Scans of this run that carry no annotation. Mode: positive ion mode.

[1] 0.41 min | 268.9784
mass/charge & Abund \\
54.905 & 0.006 \\
55.892 & 0.007 \\
75.091 & 0.007 \\
78.010 & 0.007 \\
98.096 & 0.007 \\
99.902 & 0.008 \\
117.045 & 0.007 \\
235.903 & 0.008 \\
241.087 & 0.007 \\
245.886 & 0.010 \\
253.956 & 0.010 \\
268.978 & 1.000 \\

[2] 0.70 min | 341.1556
mass/charge & Abund \\
91.058 & 0.263 \\
218.983 & 0.136 \\
258.963 & 0.149 \\
260.962 & 0.162 \\
262.919 & 0.194 \\
272.903 & 0.152 \\
290.914 & 0.809 \\
291.922 & 0.168 \\
303.347 & 0.249 \\
317.901 & 0.490 \\
317.955 & 0.821 \\
318.942 & 0.563 \\
320.909 & 0.170 \\
322.936 & 0.427 \\
335.911 & 1.000 \\
335.966 & 0.153 \\
336.953 & 0.181 \\
341.157 & 0.175 \\

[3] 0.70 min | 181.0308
mass/charge & Abund \\
134.999 & 0.654 \\
153.010 & 1.000 \\
158.015 & 0.467 \\
158.066 & 0.425 \\
162.950 & 0.030 \\
176.026 & 0.849 \\
176.077 & 0.576 \\

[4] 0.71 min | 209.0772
mass/charge & Abund \\
144.983 & 0.042 \\
162.994 & 1.000 \\
181.004 & 0.031 \\
186.010 & 0.547 \\
186.061 & 0.078 \\
190.944 & 0.066 \\

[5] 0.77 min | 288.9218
mass/charge & Abund \\
80.949 & 0.138 \\
124.938 & 0.940 \\
142.939 & 0.334 \\
142.948 & 0.583 \\
156.964 & 0.127 \\
168.955 & 0.156 \\
186.912 & 0.156 \\
198.965 & 0.498 \\
204.923 & 0.140 \\
216.208 & 0.117 \\
219.050 & 0.295 \\
219.062 & 0.237 \\
228.976 & 1.000 \\
230.860 & 0.175 \\
266.023 & 0.143 \\
270.997 & 0.545 \\
271.129 & 0.234 \\
271.177 & 0.225 \\

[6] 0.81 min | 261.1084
mass/charge & Abund \\
74.061 & 0.052 \\
115.037 & 0.038 \\
184.084 & 0.127 \\
185.087 & 0.064 \\
186.089 & 0.190 \\
187.097 & 0.052 \\
202.095 & 0.054 \\
213.087 & 0.052 \\
213.113 & 0.038 \\
214.083 & 0.072 \\
215.092 & 0.170 \\
223.108 & 0.051 \\
225.113 & 0.129 \\
243.134 & 0.049 \\
245.109 & 0.086 \\
246.085 & 0.049 \\
246.110 & 1.000 \\
261.109 & 0.656 \\

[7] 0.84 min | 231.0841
mass/charge & Abund \\
88.877 & 0.007 \\
97.077 & 0.008 \\
187.103 & 0.012 \\
198.974 & 0.015 \\
199.108 & 0.013 \\
207.946 & 0.009 \\
214.123 & 0.008 \\
221.052 & 0.014 \\
231.084 & 1.000 \\

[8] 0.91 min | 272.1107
mass/charge & Abund \\
57.033 & 0.009 \\
94.946 & 0.008 \\
110.901 & 0.008 \\
136.076 & 0.008 \\
194.081 & 0.015 \\
198.113 & 0.014 \\
200.906 & 0.009 \\
212.092 & 0.014 \\
219.976 & 0.017 \\
219.988 & 0.017 \\
236.788 & 0.008 \\
240.085 & 0.017 \\
254.064 & 0.012 \\
254.082 & 0.007 \\
254.101 & 0.025 \\
254.139 & 0.010 \\
258.885 & 0.008 \\
272.111 & 1.000 \\

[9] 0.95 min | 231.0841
mass/charge & Abund \\
53.934 & 0.018 \\
66.926 & 0.017 \\
91.054 & 0.017 \\
120.977 & 0.018 \\
173.219 & 0.019 \\
175.112 & 0.023 \\
184.930 & 0.044 \\
187.104 & 0.054 \\
203.071 & 0.024 \\
203.082 & 0.021 \\
203.108 & 0.025 \\
207.947 & 0.053 \\
207.982 & 0.018 \\
231.084 & 1.000 \\

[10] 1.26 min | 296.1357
mass/charge & Abund \\
236.114 & 0.006 \\
278.124 & 0.012 \\
278.139 & 0.007 \\
296.135 & 1.000 \\

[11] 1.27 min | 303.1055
mass/charge & Abund \\
110.072 & 0.011 \\
125.071 & 0.005 \\
134.060 & 0.006 \\
140.071 & 0.006 \\
152.071 & 0.006 \\
194.082 & 0.007 \\
201.074 & 0.008 \\
201.124 & 0.007 \\
225.124 & 0.005 \\
243.134 & 0.018 \\
253.119 & 0.006 \\
257.150 & 0.007 \\
259.166 & 0.017 \\
267.134 & 0.006 \\
271.129 & 0.009 \\
285.124 & 0.006 \\
285.145 & 0.016 \\
303.106 & 1.000 \\

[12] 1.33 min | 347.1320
mass/charge & Abund \\
186.100 & 0.012 \\
201.074 & 0.030 \\
211.108 & 0.025 \\
244.106 & 0.017 \\
245.100 & 0.025 \\
255.098 & 0.045 \\
269.113 & 0.024 \\
270.121 & 0.022 \\
279.097 & 0.013 \\
282.085 & 0.016 \\
287.074 & 0.040 \\
288.132 & 0.048 \\
303.345 & 0.013 \\
314.111 & 0.036 \\
317.134 & 0.017 \\
329.085 & 0.014 \\
332.122 & 0.023 \\
347.131 & 1.000 \\

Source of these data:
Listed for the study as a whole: Synechococcus, environmental samples
Mass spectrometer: Orbitrap QExactive HF
Preparation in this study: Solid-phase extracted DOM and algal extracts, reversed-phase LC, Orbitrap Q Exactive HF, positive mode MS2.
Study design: Interlaboratory comparison of LC-MS/MS analysis of marine dissolved organic matter and algal extracts. Samples include algal extract, a marine DOM mixture, and their mixtures at different ratios, with blanks and QC.
Material: mixture of algal extract and marine DOM
Project: DOM Interlab-LCMS 2021 - lab15
Tags: DOM, Interlab Study
Repository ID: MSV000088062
